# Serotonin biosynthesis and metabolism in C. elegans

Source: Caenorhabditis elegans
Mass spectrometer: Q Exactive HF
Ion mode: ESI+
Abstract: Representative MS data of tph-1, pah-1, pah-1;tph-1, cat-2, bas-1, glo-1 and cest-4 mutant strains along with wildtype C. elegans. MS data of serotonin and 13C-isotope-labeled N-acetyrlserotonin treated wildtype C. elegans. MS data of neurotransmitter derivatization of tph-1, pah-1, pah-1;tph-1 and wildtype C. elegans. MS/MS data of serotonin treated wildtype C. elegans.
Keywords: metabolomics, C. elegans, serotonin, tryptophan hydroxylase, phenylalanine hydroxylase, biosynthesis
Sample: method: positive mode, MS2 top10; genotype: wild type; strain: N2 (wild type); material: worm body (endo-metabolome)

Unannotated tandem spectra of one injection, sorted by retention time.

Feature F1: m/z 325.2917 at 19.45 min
70-100% at m/z 75.026; 93.037; 325.292.

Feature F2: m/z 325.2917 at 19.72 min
70-100% at m/z 93.037; 325.292.
30-70% at m/z 75.026.

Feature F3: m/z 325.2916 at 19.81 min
70-100% at m/z 93.037; 325.292.
30-70% at m/z 75.026.

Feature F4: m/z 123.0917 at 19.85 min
70-100% at m/z 123.092.
10-30% at m/z 81.070.
0-10% at m/z 55.055; 57.070; 60.076; 67.055; 70.902; 79.055; 82.065; 83.061; 88.023; 95.086; 106.899; 108.076.

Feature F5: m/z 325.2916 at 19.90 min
70-100% at m/z 93.037; 325.292.
30-70% at m/z 75.026.
10-30% at m/z 284.295.

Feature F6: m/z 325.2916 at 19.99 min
70-100% at m/z 93.037; 284.295; 325.292.
30-70% at m/z 75.026.
0-10% at m/z 115.057; 297.260.

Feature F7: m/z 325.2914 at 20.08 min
70-100% at m/z 93.037; 325.292.
30-70% at m/z 75.026.
0-10% at m/z 115.058; 284.294; 297.261; 315.271.

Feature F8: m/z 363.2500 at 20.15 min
70-100% at m/z 363.251.
10-30% at m/z 58.967; 58.969; 64.938; 85.101; 93.070; 95.086; 113.957; 171.117; 210.150; 284.830.

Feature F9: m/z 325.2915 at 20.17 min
70-100% at m/z 325.292.
30-70% at m/z 75.026; 93.037.
0-10% at m/z 115.057; 129.073; 284.295; 297.261; 315.272.

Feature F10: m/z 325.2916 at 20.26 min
70-100% at m/z 325.292.
30-70% at m/z 75.026; 93.037.
0-10% at m/z 95.086; 115.057; 129.073; 284.295; 297.261; 315.271.

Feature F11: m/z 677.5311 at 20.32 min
70-100% at m/z 677.541.
10-30% at m/z 353.229.
0-10% at m/z 92.037; 153.982; 446.359; 480.221; 517.184.

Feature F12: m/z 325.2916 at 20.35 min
70-100% at m/z 325.292.
30-70% at m/z 93.037.
10-30% at m/z 75.026.
0-10% at m/z 69.070; 81.070; 115.057; 116.053; 129.073; 143.089; 261.895; 284.266; 284.294; 297.261; 315.272.

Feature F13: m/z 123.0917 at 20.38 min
70-100% at m/z 123.092.
10-30% at m/z 81.070.
0-10% at m/z 55.055; 67.055; 79.055; 82.065; 90.122; 95.020; 95.086.

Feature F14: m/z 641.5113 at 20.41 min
70-100% at m/z 641.512.
10-30% at m/z 92.032.
0-10% at m/z 118.031; 218.830; 233.988; 234.840; 247.014; 612.733.

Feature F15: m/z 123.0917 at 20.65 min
70-100% at m/z 123.092.
0-10% at m/z 55.055; 58.017; 79.055; 81.070; 82.066; 86.005; 95.086.

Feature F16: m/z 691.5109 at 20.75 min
70-100% at m/z 691.510.
10-30% at m/z 92.036; 353.230.
0-10% at m/z 159.891; 188.879; 284.976; 292.978; 333.203; 336.058; 360.114; 409.256; 545.349; 570.394; 654.261.

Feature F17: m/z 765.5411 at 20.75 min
70-100% at m/z 765.542.
10-30% at m/z 243.063.
0-10% at m/z 81.999; 83.052; 93.052; 122.155; 167.115; 189.992; 272.894; 287.013; 312.090; 338.121; 359.682; 639.406.

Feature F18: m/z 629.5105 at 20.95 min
70-100% at m/z 629.511.
10-30% at m/z 60.045.
0-10% at m/z 92.036; 253.088; 461.008; 494.080; 497.746; 577.547.

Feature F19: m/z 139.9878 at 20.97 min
70-100% at m/z 116.972.
10-30% at m/z 57.935.
0-10% at m/z 57.071; 69.064; 74.097; 92.033; 98.961; 98.984; 99.056; 126.967.

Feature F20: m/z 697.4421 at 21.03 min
70-100% at m/z 697.443.
10-30% at m/z 339.193; 395.219.
0-10% at m/z 91.054; 92.036; 226.204; 234.070; 290.884; 311.294; 351.298; 368.744; 371.182; 419.898; 607.532.

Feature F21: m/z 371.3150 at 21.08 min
70-100% at m/z 355.070.
30-70% at m/z 73.047; 91.058; 285.009.
0-10% at m/z 268.978; 299.061; 303.020; 356.070.

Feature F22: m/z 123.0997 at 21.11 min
70-100% at m/z 123.100.
0-10% at m/z 81.070; 82.065; 83.061; 95.086; 101.878.

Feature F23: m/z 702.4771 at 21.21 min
70-100% at m/z 702.479.
10-30% at m/z 91.058; 223.064; 355.070; 371.101; 445.120.
0-10% at m/z 73.047; 225.043; 285.009; 297.083; 299.062; 359.028; 429.090; 545.056.

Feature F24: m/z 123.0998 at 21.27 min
70-100% at m/z 123.100.
0-10% at m/z 92.036.

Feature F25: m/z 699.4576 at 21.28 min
70-100% at m/z 699.459.
10-30% at m/z 341.209; 373.198; 397.234.
0-10% at m/z 292.693; 335.163; 339.193; 425.167; 461.553.

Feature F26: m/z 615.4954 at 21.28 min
70-100% at m/z 615.496.
10-30% at m/z 92.036; 275.089.
0-10% at m/z 73.047; 107.081; 129.986; 177.079; 211.776; 244.269; 378.802; 577.811.

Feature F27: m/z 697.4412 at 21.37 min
70-100% at m/z 697.445.
10-30% at m/z 92.036; 339.193.
0-10% at m/z 71.042; 85.896; 105.143; 118.072; 125.886; 206.017; 280.851; 296.221; 320.264; 338.116; 510.777.

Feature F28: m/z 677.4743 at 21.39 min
70-100% at m/z 677.475.
10-30% at m/z 92.033.
0-10% at m/z 114.103; 148.047; 208.800; 230.230; 237.154; 271.762; 319.226; 452.221.

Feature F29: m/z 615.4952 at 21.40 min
70-100% at m/z 615.496.
0-10% at m/z 91.058; 105.941; 118.926; 119.837; 157.823; 164.107; 186.994; 243.808; 263.197; 338.316; 359.064; 557.764; 587.422.

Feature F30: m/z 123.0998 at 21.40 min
70-100% at m/z 123.100.
0-10% at m/z 52.028; 81.070.

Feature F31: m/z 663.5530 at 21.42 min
70-100% at m/z 663.553.
10-30% at m/z 92.036.
0-10% at m/z 54.023; 54.899; 54.950; 70.041; 79.050; 106.897; 119.979; 146.956; 199.853; 256.735; 442.141.

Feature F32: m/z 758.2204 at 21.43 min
70-100% at m/z 299.062.
30-70% at m/z 167.055; 359.028; 758.222.
10-30% at m/z 73.047; 91.058; 149.045; 225.043; 239.095; 281.051; 344.976; 355.069; 415.037; 503.108.

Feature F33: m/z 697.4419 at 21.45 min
70-100% at m/z 697.443.
10-30% at m/z 339.194.
0-10% at m/z 91.869; 94.941; 95.086; 107.022; 117.101; 172.852; 257.878; 329.187; 395.218; 575.924; 626.579; 629.514.

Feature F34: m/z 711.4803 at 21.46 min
70-100% at m/z 711.481.
10-30% at m/z 371.183; 373.199; 708.089.
0-10% at m/z 54.049; 89.070; 107.923; 210.111; 262.265; 299.131; 313.279; 338.149; 505.470; 540.819.

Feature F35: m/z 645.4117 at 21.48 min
70-100% at m/z 645.412.
0-10% at m/z 62.906; 134.943; 198.182; 295.779; 297.146; 373.692; 405.875; 469.920; 470.200.

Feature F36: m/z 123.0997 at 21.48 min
70-100% at m/z 123.100.
0-10% at m/z 80.928; 81.070; 82.065; 93.872; 107.085.

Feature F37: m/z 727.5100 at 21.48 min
70-100% at m/z 727.514.
10-30% at m/z 389.229.
0-10% at m/z 82.050; 93.033; 110.059; 116.069; 145.944; 217.846; 228.021; 337.177; 636.386; 652.604; 653.914; 673.439.

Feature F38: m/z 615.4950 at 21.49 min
70-100% at m/z 615.495.
10-30% at m/z 91.058.
0-10% at m/z 73.047; 73.085; 103.891; 151.079; 242.095; 290.955; 357.067; 358.068; 359.833; 481.984; 603.397.

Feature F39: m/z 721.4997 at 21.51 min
70-100% at m/z 721.502.
10-30% at m/z 92.032; 359.219; 361.235.
0-10% at m/z 57.901; 101.123; 152.850; 206.126; 223.837; 388.151; 421.654; 469.108; 473.969; 527.510.

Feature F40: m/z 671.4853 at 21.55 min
70-100% at m/z 671.484.
10-30% at m/z 335.219.
0-10% at m/z 56.967; 92.032; 101.125; 119.926; 367.872; 380.928; 472.045; 603.500.

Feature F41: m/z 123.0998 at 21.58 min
70-100% at m/z 123.100.
0-10% at m/z 81.070; 91.059.

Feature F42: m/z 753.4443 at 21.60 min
70-100% at m/z 753.445.
10-30% at m/z 337.178; 355.188; 567.364; 699.461; 717.467.
0-10% at m/z 65.947; 68.060; 71.888; 121.101; 200.801; 434.529; 495.577; 673.716.

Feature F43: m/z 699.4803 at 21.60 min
70-100% at m/z 339.193; 373.198.
30-70% at m/z 258.846; 341.209.
10-30% at m/z 57.017; 82.001; 123.952; 297.932; 605.272; 669.316.

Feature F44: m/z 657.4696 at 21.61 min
70-100% at m/z 657.470.
10-30% at m/z 92.037; 359.219.
0-10% at m/z 59.002; 361.235; 542.526; 599.063; 599.557.

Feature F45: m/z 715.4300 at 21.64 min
70-100% at m/z 715.430.
30-70% at m/z 375.214.
10-30% at m/z 337.177; 341.305; 431.241; 661.446; 679.450.
0-10% at m/z 105.070; 256.137; 355.187; 411.213; 577.470; 645.683; 647.557.

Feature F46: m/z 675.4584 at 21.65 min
70-100% at m/z 675.459.
10-30% at m/z 317.208; 373.235.
0-10% at m/z 73.047; 92.033; 99.886; 148.184; 217.081; 277.929; 288.028; 311.296; 321.847; 323.829; 414.163.

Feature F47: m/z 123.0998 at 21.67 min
70-100% at m/z 123.100.
0-10% at m/z 81.070; 82.053; 82.897; 92.033; 93.051; 93.066; 98.922; 100.993; 102.918.

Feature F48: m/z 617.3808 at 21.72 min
70-100% at m/z 617.382.
0-10% at m/z 56.990; 61.951; 98.063; 210.207; 240.929; 275.918; 287.044; 300.317; 380.961; 416.665; 511.578; 599.465.

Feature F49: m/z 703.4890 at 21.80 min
70-100% at m/z 703.490.
10-30% at m/z 92.033.
0-10% at m/z 81.070; 97.977; 105.111; 181.231; 315.850; 343.223; 370.081; 409.039; 416.850; 516.842; 667.452.

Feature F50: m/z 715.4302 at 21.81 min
70-100% at m/z 715.430.
30-70% at m/z 375.214.
10-30% at m/z 337.178; 355.187; 377.231; 389.230; 431.241; 661.447; 679.453.
0-10% at m/z 433.256; 513.332; 529.351; 629.746; 647.558.

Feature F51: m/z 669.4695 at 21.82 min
70-100% at m/z 669.470.
10-30% at m/z 357.204.
0-10% at m/z 62.970; 109.134; 154.179; 191.782; 211.269; 211.992; 283.715; 306.249; 324.184; 360.138.

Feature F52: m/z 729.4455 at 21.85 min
70-100% at m/z 729.443.
10-30% at m/z 337.178; 355.188; 675.458; 693.467.
0-10% at m/z 64.954; 83.898; 143.140; 200.896; 317.329; 391.246; 403.208; 456.266; 456.746.

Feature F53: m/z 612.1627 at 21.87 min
70-100% at m/z 299.062.
30-70% at m/z 223.064; 297.082; 355.070.
10-30% at m/z 91.058; 225.043; 281.051; 285.010; 371.101; 373.081; 612.168.
0-10% at m/z 73.047; 92.036; 451.683.

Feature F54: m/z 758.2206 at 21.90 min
70-100% at m/z 299.062.
30-70% at m/z 91.058; 167.056; 359.028; 758.222.
10-30% at m/z 73.047; 149.045; 221.085; 225.043; 239.095; 285.010; 344.976; 415.036; 503.108.

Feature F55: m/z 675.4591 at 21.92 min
70-100% at m/z 675.460.
10-30% at m/z 92.036; 339.193; 564.074.
0-10% at m/z 70.961; 89.034; 91.058; 130.020; 167.056; 285.010; 347.956; 395.218; 484.088; 647.946.

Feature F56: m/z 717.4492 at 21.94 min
70-100% at m/z 717.445.
10-30% at m/z 272.868; 273.012; 473.304; 663.458; 681.467.
0-10% at m/z 67.989; 81.070; 194.110; 238.801; 252.027; 408.410; 464.135; 583.458.

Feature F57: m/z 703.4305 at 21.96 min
70-100% at m/z 703.429.
10-30% at m/z 92.037; 337.177; 397.235; 649.444; 667.455.
0-10% at m/z 124.094; 129.843; 341.209; 355.189; 381.381; 498.073; 500.134; 504.932.

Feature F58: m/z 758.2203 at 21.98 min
70-100% at m/z 299.062.
30-70% at m/z 91.058; 167.056; 239.095; 359.029; 758.223.
10-30% at m/z 73.047; 149.045; 221.085; 225.043; 285.010; 355.069; 429.090; 503.107.

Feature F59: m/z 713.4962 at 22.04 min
70-100% at m/z 713.496.
10-30% at m/z 92.036; 373.199.
0-10% at m/z 85.867; 149.926; 164.818; 172.820; 220.998; 341.305; 374.782; 400.652; 429.227; 488.906; 525.875.

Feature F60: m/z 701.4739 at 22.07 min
70-100% at m/z 701.475.
10-30% at m/z 92.037; 341.209.
0-10% at m/z 78.891; 120.136; 140.907; 162.175; 339.193; 343.224; 395.219; 407.330; 439.121; 455.906; 479.482.
